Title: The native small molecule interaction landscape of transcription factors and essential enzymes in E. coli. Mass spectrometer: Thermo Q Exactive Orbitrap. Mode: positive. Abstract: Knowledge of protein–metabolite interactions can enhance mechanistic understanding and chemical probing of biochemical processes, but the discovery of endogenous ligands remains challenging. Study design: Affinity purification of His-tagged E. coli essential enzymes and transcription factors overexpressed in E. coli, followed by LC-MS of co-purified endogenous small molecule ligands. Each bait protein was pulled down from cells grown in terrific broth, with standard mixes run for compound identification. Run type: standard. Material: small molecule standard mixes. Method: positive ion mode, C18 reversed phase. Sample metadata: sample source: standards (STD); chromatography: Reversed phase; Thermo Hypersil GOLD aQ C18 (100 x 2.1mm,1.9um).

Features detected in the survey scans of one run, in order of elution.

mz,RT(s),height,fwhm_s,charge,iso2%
362.363,417,3.6e5,5,-,-
655.643,417,3.4e5,5,1,-
595.584,417,3.4e5,6,1,-
683.528,417,2.7e5,5,-,-
307.261,417,2.4e5,7,-,-
519.439,417,2.1e5,12,1,-
435.232,417,1.8e5,5,-,-
623.469,417,1.6e5,5,-,-
393.315,417,1.6e5,7,-,-
401.342,417,1.4e5,11,-,-
337.203,417,1.4e5,6,-,-
327.326,417,1.3e5,5,-,-
407.185,417,1.1e5,7,-,-
417.211,417,1.1e5,6,-,-
366.222,417,1.0e5,6,-,-
516.320,417,6.3e4,31,-,-
235.133,417,4.4e4,6,-,-
419.337,418,2.7e5,45,1,-
329.242,418,1.3e5,5,-,-
403.251,418,1.2e5,6,-,-
355.213,418,9.4e4,5,-,-
375.220,418,9.3e4,8,-,-
299.305,418,9.0e4,29,-,-
243.232,418,8.2e4,9,-,-
444.253,418,8.2e4,5,-,-
402.243,418,7.9e4,6,-,-
461.435,418,7.3e4,10,-,-
443.264,418,6.7e4,14,-,-
577.482,418,6.2e4,18,-,-
637.464,418,6.1e4,68,-,-
253.253,418,5.0e4,56,-,-
253.180,418,4.3e4,24,-,-
353.323,419,2.9e5,55,-,-
411.325,419,9.4e4,8,-,-
489.428,419,9.1e4,11,-,-
382.319,419,7.8e4,34,-,-
513.233,419,4.5e4,15,-,-
394.353,419,3.9e4,8,-,-
437.435,420,2.3e5,11,1,-
494.350,420,8.6e4,5,-,-
801.553,421,3.4e5,5,1,-
397.311,421,1.7e5,7,-,-
321.315,421,1.6e5,8,-,-
623.387,421,1.0e5,4,-,-
383.294,421,1.0e5,8,-,-
361.328,421,9.0e4,4,-,-
457.314,421,5.2e4,38,-,-
365.340,421,4.9e4,25,-,-
626.215,422,1.4e5,4,-,-
806.508,422,1.3e5,5,-,-
525.488,422,9.9e4,15,-,-
551.502,422,8.8e4,19,-,-
467.372,422,6.9e4,11,-,-
721.508,422,6.4e4,15,-,-
409.329,423,3.1e5,6,1,-
369.336,423,1.8e5,7,-,-
497.149,423,1.1e5,8,-,-
387.347,423,7.9e4,5,-,-
161.096,423,4.6e4,20,-,-
671.619,424,1.2e5,36,1,-
769.585,424,1.1e5,114,-,-
507.477,424,8.0e4,15,-,-
658.606,424,6.3e4,28,-,-
269.284,424,5.8e4,32,-,-
167.070,424,5.5e4,31,-,-
346.322,424,5.5e4,30,-,-
264.873,424,4.5e4,15,-,-
358.368,425,3.0e5,21,1,-
427.360,425,1.6e5,49,1,-
533.454,425,1.3e5,11,-,-
433.352,425,1.2e5,43,-,-
401.327,425,9.5e4,35,-,-
449.361,425,7.5e4,10,-,-
368.334,425,7.2e4,44,-,-
591.496,425,7.2e4,20,-,-
441.394,425,5.8e4,4,-,-
475.451,425,5.6e4,11,-,-
577.518,425,5.2e4,18,-,-
553.531,425,5.2e4,4,-,-
311.257,425,4.6e4,15,-,-
160.953,425,4.3e4,29,-,-
239.163,425,4.0e4,6,-,-
522.351,426,3.7e5,6,1,-
253.042,426,3.5e5,5,-,-
508.335,426,1.8e5,5,-,-
555.307,426,1.7e5,5,-,-
309.105,426,1.5e5,5,-,-
577.218,426,1.5e5,5,-,-
550.382,426,1.0e5,4,-,-
647.422,427,2.7e5,6,1,-
383.315,427,1.5e5,5,-,-
465.319,427,1.4e5,5,-,-
787.599,427,1.4e5,6,-,-
443.298,427,7.5e4,59,-,-
225.111,427,5.3e4,20,-,-
445.243,427,5.0e4,10,-,-
533.493,427,4.6e4,29,-,-
167.143,427,4.0e4,6,-,-
581.569,428,3.7e5,6,1,-
293.245,428,1.7e5,12,-,-
657.603,428,1.3e5,37,-,-
716.530,428,1.0e5,4,-,-
227.128,428,7.2e4,145,-,-
197.118,428,4.9e4,16,-,-
282.221,428,4.5e4,6,-,-
551.517,429,2.0e5,13,1,-
573.497,429,5.7e4,15,-,-
415.341,429,5.1e4,67,-,-
335.256,429,3.8e4,5,-,-
692.522,430,2.8e5,117,-,-
366.373,430,9.8e4,6,-,-
565.522,430,8.4e4,19,-,-
755.570,431,8.1e4,98,-,-
755.622,431,5.0e4,6,-,-
295.152,431,4.6e4,16,-,-
185.154,431,3.9e4,5,-,-
695.443,432,1.0e5,5,-,-
636.533,432,8.3e4,93,-,-
547.472,432,5.7e4,11,-,-
332.323,432,5.1e4,11,-,-
281.137,432,4.5e4,23,-,-
369.353,432,4.2e4,11,-,-
453.441,433,2.8e5,8,1,-
314.342,433,6.5e4,13,-,-
609.291,434,1.1e5,8,-,-
442.408,434,5.6e4,39,-,-
233.153,435,5.2e4,17,-,-
183.138,435,4.6e4,8,-,-
221.154,435,4.3e4,8,-,-
323.183,435,4.0e4,10,-,-
271.227,435,4.0e4,10,-,-
405.304,436,9.4e4,5,-,-
429.373,436,9.3e4,5,-,-
463.376,436,8.5e4,20,-,-
696.474,436,6.6e4,4,-,-
671.467,436,5.1e4,6,-,-
205.970,436,4.5e4,8,-,-
561.486,437,2.1e5,13,1,-
413.363,437,1.9e5,98,1,-
540.534,437,1.6e5,43,-,-
503.482,437,5.3e4,6,-,-
223.133,437,4.7e4,30,-,-
393.371,437,4.5e4,14,-,-
647.459,438,2.6e5,18,1,-
647.423,438,1.9e5,5,-,-
567.536,438,8.7e4,15,-,-
667.660,438,7.7e4,51,-,-
556.530,438,6.4e4,21,-,-
680.619,438,5.9e4,77,-,-
579.532,438,5.8e4,13,-,-
627.285,438,5.8e4,7,-,-
607.391,438,5.5e4,11,-,-
605.549,438,5.3e4,5,-,-
163.075,438,4.7e4,20,-,-
623.619,438,4.7e4,9,-,-
655.648,438,4.6e4,10,-,-
770.587,438,4.6e4,32,-,-
307.225,438,4.6e4,11,-,-
291.194,438,4.4e4,6,-,-
323.146,438,4.3e4,6,-,-
253.252,439,4.9e4,13,-,-
439.380,439,4.6e4,14,-,-
207.174,439,4.1e4,16,-,-
666.687,440,7.2e4,18,-,-
295.263,440,4.7e4,9,-,-
311.147,440,4.6e4,11,-,-
651.651,441,2.2e5,19,1,-
693.525,441,1.7e5,60,-,-
649.402,441,1.3e5,7,-,-
661.536,441,1.1e5,97,-,-
531.474,441,6.5e4,7,-,-
379.282,441,6.1e4,14,-,-
171.033,441,5.0e4,8,-,-
389.268,442,5.2e4,39,-,-
310.310,443,3.5e5,29,-,-
340.357,443,2.4e5,7,-,-
903.904,443,1.8e5,16,1,-
605.300,443,1.5e5,9,1,-
309.326,443,1.2e5,28,-,-
366.324,443,9.8e4,33,-,-
624.643,443,5.4e4,9,-,-
155.107,443,4.2e4,7,-,-
443.140,444,3.0e5,5,1,-
221.084,444,2.0e5,5,-,-
299.062,444,1.9e5,8,-,-
239.095,444,1.7e5,5,-,-
295.103,444,1.7e5,5,-,-
225.043,444,1.1e5,7,-,-
281.051,444,1.0e5,8,-,-
633.544,444,5.7e4,12,-,-
191.107,444,5.4e4,53,-,-
239.200,444,5.2e4,30,-,-
795.654,444,5.1e4,12,-,-
282.221,444,4.8e4,8,-,-
341.267,444,4.8e4,8,-,-
247.169,444,4.1e4,18,-,-
479.482,445,2.1e5,11,1,-
942.582,445,1.4e5,4,-,-
429.262,445,8.6e4,72,-,-
431.373,445,8.5e4,71,-,-
694.527,445,6.3e4,19,-,-
209.078,445,5.5e4,29,-,-
265.216,445,5.5e4,30,-,-
293.135,445,5.3e4,9,-,-
279.194,445,5.2e4,12,-,-
356.306,445,4.7e4,11,-,-
325.163,445,4.7e4,22,-,-
768.634,445,4.3e4,7,-,-
283.226,445,3.8e4,6,-,-
447.346,446,2.2e5,12,1,-
575.501,446,1.2e5,13,-,-
519.139,446,9.9e4,5,-,-
549.523,446,7.8e4,15,-,-
513.269,446,7.8e4,139,-,-
449.361,446,5.1e4,9,-,-
223.205,446,4.4e4,14,-,-
581.526,447,2.3e5,11,1,-
469.329,447,1.2e5,10,-,-
603.507,447,8.4e4,8,-,-
477.391,447,7.7e4,8,-,-
307.189,447,6.0e4,66,-,-
334.170,447,5.1e4,31,-,-
253.180,447,4.3e4,8,-,-
579.547,448,2.0e5,12,-,-
435.344,448,6.3e4,27,-,-
429.373,448,5.6e4,5,-,-
660.533,449,2.1e5,116,-,-
192.972,449,6.4e4,52,-,-
512.504,449,5.2e4,20,-,-
335.220,449,3.9e4,12,-,-
589.463,450,1.1e5,4,-,-
259.245,450,8.0e4,55,-,-
675.292,450,6.2e4,4,-,-
637.463,450,5.5e4,22,-,-
453.356,450,5.2e4,71,-,-
251.164,450,5.1e4,12,-,-
281.211,450,5.0e4,9,-,-
753.428,451,8.7e4,16,-,-
167.034,451,7.3e4,6,-,-
270.315,452,2.6e5,21,1,-
430.914,452,1.9e5,7,-,-
424.378,452,7.8e4,4,-,-
287.276,452,7.0e4,90,-,-
770.589,452,6.6e4,21,-,-
425.362,452,6.2e4,10,-,-
439.340,452,6.1e4,64,-,-
473.345,452,5.3e4,5,-,-
496.341,452,5.0e4,23,-,-
307.224,452,4.9e4,7,-,-
267.232,452,4.8e4,7,-,-
607.564,453,7.6e4,26,-,-
580.551,453,7.4e4,10,-,-
589.518,453,5.6e4,14,-,-
167.070,453,4.3e4,15,-,-
377.320,454,3.6e5,6,1,-
435.323,454,3.3e5,6,1,-
295.242,454,3.2e5,6,-,-
249.221,454,3.1e5,6,-,-
253.195,454,2.8e5,6,-,-
201.164,454,1.7e5,5,-,-
231.210,454,1.6e5,5,-,-
259.242,454,1.5e5,6,-,-
487.242,454,1.5e5,5,-,-
215.179,454,1.3e5,5,-,-
465.333,454,1.3e5,6,-,-
273.259,454,1.2e5,11,-,-
187.148,454,1.2e5,5,-,-
189.163,454,1.1e5,5,-,-
159.117,454,1.1e5,7,-,-
411.325,454,1.0e5,6,-,-
161.132,454,9.9e4,6,-,-
199.148,454,9.9e4,4,-,-
297.257,454,9.3e4,4,-,-
229.195,454,9.3e4,4,-,-
175.148,454,9.2e4,6,-,-
203.179,454,8.2e4,6,-,-
394.322,454,7.8e4,4,-,-
257.226,454,7.3e4,4,-,-
231.174,454,6.9e4,4,-,-
163.148,454,6.5e4,18,-,-
207.174,454,5.8e4,12,-,-
332.323,454,5.7e4,44,-,-
283.242,455,1.4e5,5,-,-
173.132,455,9.3e4,6,-,-
324.280,455,7.5e4,114,-,-
191.179,455,7.1e4,79,-,-
221.190,455,6.5e4,34,-,-
177.164,455,5.8e4,9,-,-
782.645,455,5.5e4,8,-,-
321.277,456,1.1e5,12,-,-
601.529,456,7.8e4,27,-,-
302.284,456,6.8e4,60,-,-
569.384,456,6.8e4,4,-,-
531.408,457,9.1e4,4,-,-
503.455,458,2.2e5,8,1,-
609.602,458,1.9e5,9,1,-
155.107,458,4.9e4,6,-,-
279.194,458,4.8e4,7,-,-
586.438,459,1.3e5,6,-,-
491.408,459,6.9e4,5,-,-
299.294,461,3.5e5,8,-,-
603.532,461,1.6e5,13,1,-
640.231,461,1.3e5,6,-,-
655.317,461,1.2e5,5,-,-
670.438,461,8.9e4,5,-,-
207.138,461,6.4e4,153,-,-
795.654,461,5.0e4,7,-,-
283.115,461,4.6e4,9,-,-
349.182,461,4.3e4,8,-,-
315.308,462,3.7e5,30,1,-
400.350,462,2.8e5,71,-,-
372.347,462,1.6e5,21,-,-
371.334,462,1.5e5,65,-,-
158.964,462,1.5e5,6,-,-
362.926,462,1.3e5,12,-,-
327.307,462,1.0e5,59,-,-
383.370,462,8.7e4,108,-,-
449.361,462,7.7e4,9,-,-
661.576,462,7.3e4,18,-,-
611.599,462,6.6e4,15,-,-
293.246,462,5.8e4,11,-,-
245.230,462,5.5e4,20,-,-
335.256,462,5.4e4,47,-,-
675.590,462,5.3e4,6,-,-
223.133,462,4.5e4,12,-,-
221.084,463,2.5e5,6,-,-
301.292,463,1.4e5,63,-,-
443.140,463,9.9e4,5,-,-
357.355,463,9.3e4,66,-,-
726.502,463,8.9e4,4,-,-
281.050,463,7.1e4,8,-,-
389.326,463,6.5e4,130,-,-
235.206,463,4.8e4,31,-,-
334.171,463,4.5e4,7,-,-
265.142,463,4.5e4,8,-,-
647.364,464,3.4e5,9,1,-
369.122,464,2.1e5,6,-,-
239.095,464,2.0e5,6,-,-
295.103,464,1.2e5,6,-,-
698.499,464,8.1e4,4,-,-
225.043,464,7.7e4,4,-,-
573.521,464,5.9e4,7,-,-
614.572,465,1.2e5,15,-,-
608.395,465,7.1e4,14,-,-
211.094,465,5.5e4,20,-,-
551.503,465,4.7e4,14,-,-
267.232,465,4.6e4,30,-,-
282.221,466,4.8e4,11,-,-
501.376,466,4.1e4,10,-,-
427.378,467,3.8e5,96,-,-
658.293,467,8.4e4,6,-,-
225.149,467,5.3e4,90,-,-
343.509,468,5.0e4,10,-,-
381.189,468,4.3e4,17,-,-
193.159,468,4.1e4,17,-,-
399.362,469,2.9e5,5,1,-
760.233,469,2.7e5,5,-,-
677.335,469,2.1e5,4,-,-
617.548,469,9.1e4,10,-,-
163.075,469,4.7e4,18,-,-
337.272,469,4.3e4,13,-,-
368.388,470,7.2e4,4,-,-
512.504,470,4.7e4,14,-,-
183.138,470,4.6e4,5,-,-
335.219,470,4.1e4,11,-,-
643.372,471,1.8e5,14,-,-
419.337,471,5.9e4,33,-,-
526.483,471,5.5e4,4,-,-
637.463,471,4.1e4,12,-,-
591.570,471,3.9e4,6,-,-
609.557,472,1.9e5,18,1,-
521.530,472,1.4e5,14,-,-
607.579,472,1.1e5,9,-,-
623.387,472,9.5e4,5,-,-
505.424,472,6.5e4,6,-,-
304.262,472,5.3e4,38,-,-
513.233,472,5.1e4,55,-,-
679.451,472,4.7e4,5,-,-
875.873,472,4.0e4,7,-,-
631.538,474,8.6e4,20,-,-
282.221,474,4.8e4,22,-,-
369.188,474,4.6e4,11,-,-
280.162,474,4.0e4,19,-,-
196.957,474,3.9e4,6,-,-
285.279,475,4.8e4,28,-,-
321.131,475,4.5e4,20,-,-
644.376,476,7.7e4,11,-,-
193.131,476,4.5e4,6,-,-
974.765,476,4.3e4,6,-,-
489.313,476,4.3e4,9,-,-
163.148,476,4.1e4,7,-,-
737.545,477,5.1e4,17,-,-
281.136,478,5.3e4,56,-,-
269.174,478,4.4e4,9,-,-
177.993,479,4.2e4,5,-,-
307.224,480,6.2e4,29,-,-
330.337,480,5.3e4,9,-,-
323.146,480,4.2e4,8,-,-
531.387,480,4.1e4,7,-,-
223.206,481,3.8e4,5,-,-
